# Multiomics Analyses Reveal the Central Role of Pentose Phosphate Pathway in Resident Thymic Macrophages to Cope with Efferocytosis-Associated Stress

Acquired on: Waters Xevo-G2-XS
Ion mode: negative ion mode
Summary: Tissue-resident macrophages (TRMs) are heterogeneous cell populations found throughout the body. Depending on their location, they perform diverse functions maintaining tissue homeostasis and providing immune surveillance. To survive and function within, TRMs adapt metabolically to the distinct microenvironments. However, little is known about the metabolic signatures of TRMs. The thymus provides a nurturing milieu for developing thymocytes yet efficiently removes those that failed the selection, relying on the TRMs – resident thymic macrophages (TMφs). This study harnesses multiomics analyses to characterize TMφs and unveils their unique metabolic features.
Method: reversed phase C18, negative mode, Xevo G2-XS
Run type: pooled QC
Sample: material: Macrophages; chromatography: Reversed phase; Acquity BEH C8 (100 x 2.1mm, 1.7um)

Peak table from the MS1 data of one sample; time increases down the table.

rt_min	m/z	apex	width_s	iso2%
5.01	377.272	3.7e4	17	-
5.03	331.267	8.9e5	32	-
5.03	333.266	4.8e4	26	-
5.11	205.160	3.1e6	3	-
5.11	332.270	1.7e5	31	-
5.19	325.184	5.7e4	11	-
5.21	265.147	1.4e5	59	-
5.23	819.518	1.4e6	3	-
5.26	821.533	5.6e5	4	-
5.38	885.549	4.7e6	4	-
5.41	747.516	6.9e5	6	-
5.41	788.520	3.6e5	4	-
5.52	795.550	1.8e5	21	-
5.52	821.565	3.3e4	16	-
5.52	843.549	2.8e4	18	-
5.56	766.546	4.6e4	4	-
5.61	847.580	2.2e4	15	-
5.63	871.580	3.9e4	19	-
5.76	149.994	5.9e4	41	-
5.84	293.178	2.6e4	30	-
5.84	266.150	1.2e4	21	-
5.86	135.971	1.1e5	55	-
5.89	339.199	3.0e4	32	-
5.89	297.153	7.2e3	14	-
5.92	325.183	4.3e4	38	-
5.94	311.168	3.4e4	39	-
5.98	118.924	1.6e4	28	-
5.98	176.843	1.3e4	22	-
6.17	178.842	2.3e4	29	-
6.21	134.895	1.7e4	21	-
6.24	753.546	1.5e5	3	-
6.31	834.527	3.7e4	4	-
6.31	810.528	2.5e4	4	-
6.35	146.966	1.8e4	23	-
6.37	255.232	5.0e3	8	-
6.41	253.217	1.2e4	3	-
6.41	241.217	4.6e3	4	-
6.41	194.906	2.6e3	9	-
6.50	178.842	7.8e3	54	-
6.50	172.959	5.7e3	10	-
6.50	176.843	4.8e3	53	-
6.52	118.009	3.2e3	27	-
6.61	180.839	2.8e3	55	-
6.81	96.977	2.1e3	50	-
6.83	95.980	2.5e3	55	-
6.87	254.919	3.0e3	63	-
6.90	194.952	3.3e3	34	-
6.90	406.900	1.7e3	7	-
7.05	194.946	2.6e3	17	-
7.18	196.904	2.0e3	41	-
7.43	99.926	1.9e3	47	-
7.51	272.883	2.2e3	43	-
7.66	194.952	1.9e3	30	-
7.83	146.966	2.0e3	24	-
7.91	272.883	1.2e3	6	-
8.23	99.926	1.4e3	15	-
8.34	99.926	1.3e3	7	-
8.41	272.883	1.5e3	36	-
